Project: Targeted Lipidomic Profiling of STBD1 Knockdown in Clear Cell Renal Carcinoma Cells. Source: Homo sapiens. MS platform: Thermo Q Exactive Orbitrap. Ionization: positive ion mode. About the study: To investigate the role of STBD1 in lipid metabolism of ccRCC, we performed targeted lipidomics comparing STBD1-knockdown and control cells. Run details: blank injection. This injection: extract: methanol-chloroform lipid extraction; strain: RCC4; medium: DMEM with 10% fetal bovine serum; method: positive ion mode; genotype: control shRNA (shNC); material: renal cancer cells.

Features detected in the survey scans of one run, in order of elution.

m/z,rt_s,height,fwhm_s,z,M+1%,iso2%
853.680,623,5.9e4,6,-,-,-
1520.130,623,5.7e4,8,-,-,-
1480.107,623,5.6e4,6,-,-,-
803.573,623,5.2e4,8,-,-,-
1542.119,623,5.1e4,8,1,82,83
848.615,623,5.1e4,33,-,-,-
1498.054,623,4.8e4,6,1,119,-
600.468,623,4.8e4,41,-,-,-
361.273,623,4.8e4,6,-,-,-
932.498,623,4.4e4,9,-,-,-
488.301,623,4.3e4,25,-,-,-
978.883,623,3.8e4,39,1,81,-
474.286,623,3.8e4,42,-,-,-
789.650,623,3.2e4,6,-,-,-
800.558,625,4.8e5,16,1,45,-
430.427,625,1.1e5,8,2,49,-
966.686,625,1.1e5,6,1,61,-
859.845,625,8.2e4,6,-,-,-
587.540,625,5.1e4,9,-,-,-
502.317,625,5.1e4,17,-,-,-
1518.119,625,4.9e4,6,-,-,-
392.290,625,4.6e4,11,-,-,-
490.447,625,4.2e4,49,-,-,-
428.385,625,4.0e4,38,-,-,-
825.648,625,3.2e4,9,-,-,-
936.654,625,3.0e4,6,-,-,-
318.300,625,2.6e4,11,-,-,-
750.538,626,3.2e5,9,1,34,-
890.664,626,3.0e5,17,1,58,20
940.671,626,2.0e5,8,1,59,-
822.540,626,1.8e5,9,1,57,-
678.543,626,1.7e5,12,1,44,-
772.527,626,1.5e5,11,1,49,-
659.598,626,1.1e5,9,1,39,-
912.646,626,1.1e5,14,1,62,-
806.604,626,6.5e4,25,-,-,-
918.688,626,4.9e4,6,-,-,-
649.538,626,4.6e4,6,-,-,-
250.178,626,4.0e4,38,-,-,-
226.180,626,3.7e4,42,-,-,-
257.174,626,2.7e4,12,-,-,-
564.469,628,1.6e5,8,-,-,-
700.526,628,5.2e4,6,-,-,-
338.093,628,4.5e4,41,-,-,-
697.698,629,7.1e4,6,-,-,-
489.945,629,7.1e4,41,-,-,-
437.194,629,6.6e4,42,-,-,-
537.522,629,3.2e4,9,-,-,-
812.543,629,2.5e4,9,-,-,-
886.631,631,2.9e5,11,1,59,23
759.639,631,2.7e5,12,1,57,-
636.677,631,1.9e5,12,1,41,-
781.622,631,1.7e5,11,-,-,-
639.497,631,1.2e5,6,1,52,-
605.455,631,1.1e5,6,-,-,-
294.952,631,4.7e4,9,-,-,-
876.573,631,3.4e4,9,-,-,-
285.242,631,3.1e4,23,-,-,-
439.383,631,2.5e4,6,-,-,-
589.481,633,6.0e5,8,1,44,-
852.570,633,4.1e5,11,1,51,-
726.542,633,4.0e5,11,1,36,-
665.511,633,2.2e5,8,-,-,-
992.701,633,1.7e5,8,1,57,-
748.523,633,1.5e5,9,1,36,-
842.544,633,1.1e5,9,1,50,-
970.721,633,9.4e4,14,1,75,-
816.511,633,4.8e4,6,-,-,-
665.535,634,1.2e5,6,-,-,-
660.556,634,1.0e5,11,-,-,-
563.540,634,9.3e4,9,1,49,-
840.576,634,8.2e4,17,1,82,-
496.509,634,7.7e4,6,-,-,-
613.556,634,7.3e4,6,-,-,-
920.556,634,6.8e4,6,-,-,-
730.574,636,5.7e5,9,1,37,-
776.556,636,2.9e5,9,1,45,-
846.670,636,1.7e5,8,1,81,-
802.572,636,1.6e5,8,1,60,-
1536.129,636,6.0e4,8,-,-,-
571.461,636,5.6e4,37,-,-,-
1514.148,636,5.2e4,8,-,-,-
229.143,636,4.7e4,48,-,-,-
796.584,637,3.8e5,8,-,-,-
797.589,637,3.5e5,9,2,53,-
833.651,637,3.4e5,11,1,57,23
758.606,637,3.0e5,13,1,51,-
1191.898,637,1.4e5,9,2,81,-
1551.214,637,1.1e5,6,-,-,-
1562.143,637,7.1e4,6,-,-,-
866.590,637,5.9e4,21,1,87,-
1576.227,639,6.0e5,6,1,74,44
1204.404,639,3.3e5,6,2,120,-
1625.229,639,3.1e5,8,1,45,-
1624.224,639,1.9e5,8,-,-,-
1123.903,639,1.8e5,9,1,54,-
1572.194,639,1.7e5,9,1,94,52
894.570,639,1.5e5,14,-,-,-
916.678,639,9.4e4,11,-,-,-
921.592,639,8.6e4,13,-,-,-
1666.195,639,8.4e4,11,-,-,-
940.556,639,8.3e4,16,-,-,-
1008.544,639,7.7e4,14,-,-,-
936.545,639,7.5e4,17,-,-,-
908.567,639,6.1e4,9,-,-,-
228.105,639,6.0e4,14,-,-,-
1082.552,639,5.9e4,14,-,-,-
413.785,639,5.8e4,14,-,-,-
792.553,639,5.7e4,11,-,-,-
972.591,639,5.5e4,13,-,-,-
784.620,639,5.5e4,22,-,-,-
992.566,639,5.4e4,17,-,-,-
917.597,639,4.5e4,16,-,-,-
628.500,639,4.1e4,36,-,-,-
770.570,640,4.5e5,8,1,49,-
904.602,640,4.1e5,13,1,45,9
895.577,640,3.8e5,14,1,66,19
785.654,640,3.3e5,9,1,49,18
946.574,640,2.4e5,14,1,60,20
1217.412,640,1.6e5,8,2,155,-
1336.224,640,1.2e5,6,-,-,-
848.654,640,1.1e5,9,-,-,-
235.205,640,7.0e4,28,-,-,-
408.369,640,5.9e4,32,-,-,-
830.801,640,4.6e4,32,-,-,-
249.185,640,3.5e4,30,-,-,-
807.636,642,2.1e5,8,-,-,-
1185.045,642,1.4e5,8,-,-,-
1014.560,642,9.3e4,16,1,70,-
270.214,642,8.4e4,151,-,-,-
281.248,642,5.5e4,16,-,-,-
377.326,642,4.0e4,16,-,-,-
392.288,642,3.7e4,11,-,-,-
734.606,644,4.7e5,27,1,44,11
823.605,644,3.1e5,13,2,76,-
822.662,644,3.0e5,6,1,42,-
438.467,644,2.0e5,6,-,-,-
1376.142,644,1.0e5,6,-,-,-
844.644,644,9.9e4,13,-,-,-
620.598,644,8.8e4,8,-,-,-
822.601,645,3.5e5,10,-,-,-
804.590,645,2.2e5,6,1,66,-
604.507,645,1.3e5,6,-,-,-
665.656,645,7.8e4,6,-,-,-
829.799,645,7.8e4,35,-,-,-
757.590,645,6.8e4,28,-,-,-
930.553,645,5.4e4,14,-,-,-
793.594,645,4.9e4,13,-,-,-
615.497,647,2.6e5,8,1,33,-
579.619,647,2.0e5,6,1,48,-
778.655,647,8.2e4,6,-,-,-
610.541,647,4.1e4,8,-,-,-
720.555,648,5.5e5,8,1,41,7
288.922,648,8.8e4,17,-,-,-
699.554,650,2.5e5,6,-,-,-
622.662,650,1.6e5,13,1,41,-
742.536,650,1.1e5,8,-,-,-
942.687,650,6.5e4,6,-,-,-
764.642,650,5.3e4,6,-,-,-
657.486,650,5.1e4,16,-,-,-
641.512,652,2.9e5,10,1,36,-
820.621,652,2.5e5,15,1,43,-
782.651,652,1.3e5,6,-,-,-
1485.952,652,8.9e4,6,1,46,-
777.562,652,7.6e4,10,-,-,-
764.776,652,4.0e4,29,-,-,-
763.778,652,2.7e4,18,-,-,-
206.190,652,2.6e4,18,-,-,-
264.196,652,2.4e4,61,-,-,-
756.635,653,3.1e5,8,1,60,-
782.604,653,2.3e5,15,1,43,-
1578.146,653,1.8e5,10,1,104,44
786.638,653,1.0e5,18,-,-,-
751.563,653,9.3e4,69,-,-,-
1140.722,653,7.5e4,6,1,61,-
636.557,653,7.0e4,8,-,-,-
228.196,653,5.5e4,74,-,-,-
1606.169,653,5.0e4,6,-,-,-
366.140,653,4.8e4,8,-,-,-
994.497,653,4.7e4,13,-,-,-
840.649,655,5.3e5,11,1,57,18
1514.116,655,3.9e5,6,1,93,49
1492.133,655,3.7e5,6,1,109,51
1536.098,655,2.4e5,8,1,93,61
776.619,655,2.4e5,10,1,53,-
1558.080,655,2.3e5,8,1,104,55
847.691,655,2.0e5,8,1,41,-
862.631,655,1.9e5,11,1,51,-
677.693,655,1.8e5,6,-,-,-
614.550,655,1.7e5,8,1,53,-
1556.165,655,1.5e5,6,1,93,-
846.635,655,1.4e5,11,1,48,-
824.654,655,1.3e5,13,1,62,-
784.527,655,1.3e5,8,1,49,-
809.651,655,1.1e5,6,-,-,-
290.269,655,9.5e4,103,-,-,-
926.510,655,9.1e4,13,1,56,-
852.505,655,8.3e4,11,1,43,-
665.510,655,8.2e4,8,-,-,-
1534.181,655,7.7e4,6,-,-,-
